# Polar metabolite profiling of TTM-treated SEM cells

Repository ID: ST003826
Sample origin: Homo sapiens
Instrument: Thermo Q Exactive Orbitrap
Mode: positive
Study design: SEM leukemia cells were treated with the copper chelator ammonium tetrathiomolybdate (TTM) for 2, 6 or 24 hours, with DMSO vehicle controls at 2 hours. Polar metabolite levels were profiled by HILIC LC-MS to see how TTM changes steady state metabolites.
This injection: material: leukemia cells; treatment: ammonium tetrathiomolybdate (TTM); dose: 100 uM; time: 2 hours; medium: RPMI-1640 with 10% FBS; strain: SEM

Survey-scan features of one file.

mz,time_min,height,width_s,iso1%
87.092,19.73,7.9e4,62,-
118.123,19.85,1.3e5,73,-
172.117,19.85,1.1e5,76,-
161.051,19.87,1.6e5,39,-
241.155,19.87,1.1e5,74,-
180.045,19.87,1.1e5,49,-
449.339,19.91,1.0e5,43,-
102.128,19.93,6.6e5,100,-
194.118,19.93,5.3e5,75,-
154.045,19.93,2.6e5,68,-
145.170,19.93,2.1e5,68,-
138.092,19.93,2.0e5,78,-
239.149,19.93,1.9e5,76,-
151.097,19.93,1.5e5,71,-
309.228,19.93,1.3e5,56,-
214.228,19.93,1.1e5,77,-
98.072,19.93,9.3e4,8,-
441.272,19.93,8.9e4,18,-
119.040,19.93,8.6e4,28,-
97.992,19.93,7.7e4,35,-
182.078,19.93,7.6e4,37,-
193.144,19.93,7.5e4,68,-
123.041,19.95,3.7e5,50,11
251.186,19.95,2.6e5,70,15
180.087,19.95,1.8e5,53,-
202.918,19.95,1.1e5,21,-
242.911,19.95,8.2e4,19,-
218.897,19.95,7.5e4,21,-
341.219,19.95,7.4e4,33,-
190.108,19.97,1.1e5,47,-
